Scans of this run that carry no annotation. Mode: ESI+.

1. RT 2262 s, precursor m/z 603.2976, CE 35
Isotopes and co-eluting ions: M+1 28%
593.852:28 586.337:999 585.292:520 568.404:138 567.651:39 558.418:167 557.455:41 540.072:44 537.341:123 528.411:169 490.285:24 473.201:83 472.165:313 470.386:21 455.264:41 454.179:38 441.094:26 375.265:172 358.170:89 357.102:67 246.217:70 243.983:27 229.095:50

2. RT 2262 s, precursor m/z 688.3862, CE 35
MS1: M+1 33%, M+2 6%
672.501:65 671.405:615 670.411:999 653.379:79 652.332:60 557.300:359 556.357:988 539.359:99 538.317:288 529.395:48 528.324:91 511.455:57 505.339:123 463.246:156 462.251:613 456.418:71 455.285:270 445.236:120 444.277:330 443.175:223 426.303:48 425.165:61 350.186:36 349.128:163 340.207:41 331.164:129 330.104:80 227.119:61

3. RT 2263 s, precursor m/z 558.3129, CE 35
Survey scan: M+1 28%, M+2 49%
549.003:38 548.342:23 547.005:23 543.846:29 541.257:27 540.355:360 539.668:97 522.247:58 496.510:51 461.275:38 457.360:22 452.180:76 439.239:999 421.408:29 411.339:305 356.293:44 355.213:149 348.258:94 343.349:30 330.233:129 326.157:146 312.212:36 297.158:28 242.080:46 229.136:93 211.062:48 203.171:20 201.140:59

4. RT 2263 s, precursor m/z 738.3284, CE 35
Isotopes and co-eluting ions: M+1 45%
720.372:397 702.546:67 691.547:55 646.883:115 633.860:89 624.309:68 591.412:800 590.772:242 573.275:999 563.423:270 556.369:118 555.670:92 545.186:100 536.117:76 522.170:101 520.508:59 511.414:51 485.997:67 478.322:286 460.214:457 459.364:110 443.325:77 442.193:71 432.095:54 415.189:88 386.218:60 375.088:90 347.131:90

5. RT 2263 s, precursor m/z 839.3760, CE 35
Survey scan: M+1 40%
822.412:367 821.374:784 803.512:61 721.407:315 720.319:999 703.314:194 702.315:748 692.217:124 685.246:95 684.344:152 675.490:74 623.311:150 605.326:66 592.352:125 591.242:548 590.478:55 589.335:79 574.272:113 573.264:539 563.331:106 556.250:170 555.297:117 545.257:70 528.300:105 504.337:54 478.094:152 460.089:402 442.007:127

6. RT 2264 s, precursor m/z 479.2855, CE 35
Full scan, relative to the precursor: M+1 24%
461.185:80 390.124:350 366.114:30 346.252:50 345.233:85 301.121:21 281.113:167 253.159:999 236.071:41 227.119:113 199.062:38 136.055:24

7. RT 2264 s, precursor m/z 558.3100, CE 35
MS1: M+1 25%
548.517:30 541.375:29 540.424:297 539.780:176 522.385:26 496.408:36 461.364:40 457.242:23 452.357:85 439.277:999 427.276:29 425.231:26 421.372:30 411.307:237 387.284:23 356.217:21 355.241:128 348.133:69 343.239:43 330.269:141 326.262:94 316.196:23 312.213:52 297.205:28 242.019:25 229.196:52 211.099:44 201.195:40

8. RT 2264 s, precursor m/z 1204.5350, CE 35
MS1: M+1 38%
1187.540:704 1186.504:823 1170.550:155 1169.436:295 1074.425:289 1073.455:553 1057.302:180 1056.401:795 1055.404:569 1039.356:502 1038.338:999 1037.692:291 1021.489:102 1020.558:129 960.310:151 943.417:290 926.311:283 925.390:408 924.694:129 908.356:117 857.289:133 856.180:460 839.287:106 799.281:129 759.268:124 743.235:195 742.348:450 724.382:152

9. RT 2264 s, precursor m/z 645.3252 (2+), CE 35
1071.614:38 636.287:32 635.545:22 627.533:41 626.767:35 580.042:114 536.436:999 528.304:21

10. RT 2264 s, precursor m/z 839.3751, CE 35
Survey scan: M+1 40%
822.489:371 821.395:759 803.422:77 721.317:296 720.331:999 703.468:254 702.328:768 693.406:60 692.363:144 685.359:149 684.356:170 623.270:130 615.292:64 592.357:135 591.311:586 589.306:115 574.383:137 573.282:775 563.471:77 556.202:154 555.222:70 545.297:75 504.250:82 486.082:64 479.085:59 478.248:154 460.085:385 443.085:80

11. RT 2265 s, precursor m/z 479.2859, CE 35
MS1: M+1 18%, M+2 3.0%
461.200:84 433.300:23 390.133:319 345.193:57 281.119:63 253.141:999 236.103:54 227.046:140 199.067:29 135.957:31

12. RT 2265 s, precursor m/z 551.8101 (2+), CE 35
997.621:63 888.625:34 790.448:26 789.456:999 771.452:22 737.520:413 719.521:59 692.275:35 638.418:32 593.351:46 542.874:100 542.140:29 534.199:119 533.323:58 502.509:29 499.242:117 490.414:32 485.427:55 453.475:21 444.857:375 436.015:38 417.874:21 395.262:295 366.242:229 348.148:29 314.098:164 261.009:34 215.111:22

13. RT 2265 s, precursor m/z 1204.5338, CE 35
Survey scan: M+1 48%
1187.530:626 1186.541:898 1170.449:166 1169.511:335 1168.632:143 1074.431:249 1073.433:668 1057.487:155 1056.496:732 1055.413:623 1039.385:357 1038.363:999 1037.716:227 1021.316:113 1020.410:163 960.421:139 943.372:318 942.578:114 926.249:231 925.246:560 908.423:112 857.335:134 856.270:435 839.294:166 799.331:142 743.331:184 742.352:514 724.194:176

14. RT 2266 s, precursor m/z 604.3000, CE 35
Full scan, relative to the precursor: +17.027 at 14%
594.573:25 587.264:242 586.304:999 585.424:525 569.347:57 568.282:123 567.184:46 559.410:34 558.375:142 557.308:21 540.209:24 537.786:48 529.374:30 528.709:53 498.172:27 473.231:125 472.173:296 455.176:37 441.272:27 377.275:21 375.247:146 359.198:21 358.148:83 357.293:72 328.165:20 246.098:78 244.166:26 229.049:41

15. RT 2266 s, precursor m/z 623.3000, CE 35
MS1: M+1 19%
613.686:54 610.655:22 605.377:999 604.489:138 587.301:42 557.896:27 504.229:627 491.124:33 486.114:82 476.175:92 459.260:20 458.169:21 429.387:24 428.511:26 375.218:132 373.021:36 347.198:57 262.034:24

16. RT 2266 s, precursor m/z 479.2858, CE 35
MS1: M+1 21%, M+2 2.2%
469.750:38 461.290:66 390.131:294 345.132:55 281.158:56 253.146:999 236.041:33 227.063:146 199.182:29

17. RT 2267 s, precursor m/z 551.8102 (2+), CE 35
997.598:53 888.567:46 789.452:999 738.504:25 737.468:460 719.508:48 692.587:21 638.360:27 593.320:56 543.559:23 542.719:111 534.341:39 533.705:54 510.380:54 499.306:119 490.463:24 485.287:44 465.214:37 444.791:392 395.297:292 366.176:233 348.116:25 314.079:164

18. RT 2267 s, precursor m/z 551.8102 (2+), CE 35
998.584:35 997.526:60 889.577:31 888.471:28 869.492:26 790.492:288 789.468:999 738.481:106 737.492:368 719.589:53 593.387:25 543.944:24 542.895:194 534.184:73 510.279:25 499.495:146 485.372:40 465.093:28 444.974:396 418.005:22 395.420:348 367.207:32 366.239:263 348.279:22 315.171:27 314.089:160 270.150:64 261.242:30

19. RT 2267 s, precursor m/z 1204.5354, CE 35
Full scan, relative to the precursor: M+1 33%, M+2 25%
1187.652:743 1186.599:839 1170.687:189 1169.552:265 1074.517:312 1073.497:687 1057.455:184 1056.363:649 1055.454:419 1039.355:430 1038.380:999 1037.644:178 1021.512:133 1020.514:156 943.412:241 926.345:175 925.250:459 908.254:161 907.300:96 857.375:164 856.206:331 799.289:120 759.488:145 743.255:239 742.307:570 725.292:137 724.165:109 613.416:98

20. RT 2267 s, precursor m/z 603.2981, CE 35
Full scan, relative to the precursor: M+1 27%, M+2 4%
587.268:281 586.282:999 585.427:503 569.335:36 568.184:182 566.711:35 559.408:46 558.353:119 557.614:44 540.077:31 537.935:24 529.470:25 528.745:40 498.429:25 490.323:24 474.173:24 473.224:129 472.175:255 455.261:35 454.334:33 376.311:24 375.169:139 359.146:24 358.148:70 357.294:81 246.240:56 244.178:29 228.930:57

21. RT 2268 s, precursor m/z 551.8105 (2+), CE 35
997.611:63 888.585:29 869.489:21 790.512:72 789.458:999 771.502:34 738.561:42 737.487:416 719.502:66 692.397:27 593.402:30 542.914:105 534.182:60 533.191:20 510.283:46 502.476:29 499.331:124 485.268:34 444.853:334 417.838:27 395.314:261 366.248:246 348.179:22 314.076:184 260.996:23

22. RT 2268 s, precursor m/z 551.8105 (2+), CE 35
998.609:23 997.476:47 889.536:32 888.524:24 790.446:406 789.426:999 738.563:92 737.514:450 719.425:70 692.463:33 638.476:25 593.361:36 543.006:183 534.236:47 510.235:51 499.496:147 485.583:57 465.341:28 445.003:427 417.855:22 395.958:66 395.331:292 367.216:34 366.172:269 315.203:27 314.087:230 285.738:31 270.131:58

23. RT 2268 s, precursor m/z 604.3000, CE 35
587.395:253 586.250:999 585.331:392 569.283:37 568.139:177 559.487:35 558.320:103 557.428:44 540.092:30 537.949:35 528.933:43 473.213:120 472.166:243 455.185:27 441.245:25 376.246:27 375.186:153 358.181:77 357.165:59 246.138:49 228.945:48

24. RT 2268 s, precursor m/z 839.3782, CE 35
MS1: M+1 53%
821.388:999 803.577:89 785.423:51 720.467:876 702.331:693 692.290:126 685.314:109 684.238:78 674.185:43 623.327:91 605.642:61 591.211:663 589.094:47 573.337:734 563.363:104 556.259:180 555.589:96 545.208:96 504.267:75 478.330:135 460.355:290 459.727:83 458.248:66 448.260:51 443.193:55 442.265:139 432.382:80 373.422:112

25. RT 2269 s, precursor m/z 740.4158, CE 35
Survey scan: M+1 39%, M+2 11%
724.456:156 722.690:236 704.346:82 695.769:89 643.592:75 607.372:98 593.249:76 591.247:106 575.693:89 521.428:78 514.419:337 510.291:999 508.516:62 496.205:74 492.355:76 491.690:62 482.537:76 469.303:76 465.380:58 427.139:96 392.022:77 379.329:56 343.356:70 339.108:217 296.319:85 282.063:62 255.174:56 225.072:54

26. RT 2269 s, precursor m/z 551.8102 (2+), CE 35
998.625:37 997.474:41 888.524:36 790.467:334 789.425:999 738.514:158 737.461:420 719.513:74 692.367:31 593.419:41 542.954:178 534.170:52 510.278:29 500.006:43 499.324:128 485.580:46 465.354:28 444.970:397 395.424:324 367.292:30 366.235:282 348.287:40 315.113:25 314.076:187 270.245:46 261.158:29 215.032:26

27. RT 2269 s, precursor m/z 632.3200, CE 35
615.371:50 614.317:195 613.515:73 597.351:49 596.331:99 501.322:572 500.484:66 484.225:257 483.294:999 473.288:57 466.148:73 456.105:50 455.145:80 438.272:44 388.109:30 370.117:77

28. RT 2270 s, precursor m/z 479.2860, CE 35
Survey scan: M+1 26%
470.961:148 465.449:63 463.179:82 462.299:265 457.355:45 437.416:31 433.735:22 391.116:399 389.823:57 365.245:76 349.178:57 348.077:36 347.248:36 346.320:110 333.305:42 302.283:38 294.294:23 282.163:38 254.101:856 253.044:999 249.209:21 236.167:61 228.048:114 227.053:82 221.182:32 213.155:31 200.061:59 136.137:28

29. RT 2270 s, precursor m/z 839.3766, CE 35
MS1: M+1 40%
821.359:999 818.680:93 803.255:158 745.062:86 742.080:94 722.565:95 720.394:840 702.399:925 692.413:116 685.298:102 684.469:157 674.458:107 671.822:140 623.400:98 591.332:539 589.492:111 573.373:256 572.747:105 556.263:150 555.506:166 545.346:108 539.311:274 486.399:89 478.416:167 460.095:339 458.188:90 442.722:200 373.102:101

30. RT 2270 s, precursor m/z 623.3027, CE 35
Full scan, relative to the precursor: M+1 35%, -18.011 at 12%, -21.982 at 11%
613.601:37 611.010:21 606.100:22 605.279:999 587.358:57 504.249:597 491.273:21 486.138:71 476.265:63 458.226:40 375.101:154 373.075:42 362.027:22 347.195:63 262.100:34

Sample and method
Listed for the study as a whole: food metagenome, blank sample
MS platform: LTQ-FT (Thermo Fisher Scientific)
Sample: food: Natto; organism: food metagenome
Study: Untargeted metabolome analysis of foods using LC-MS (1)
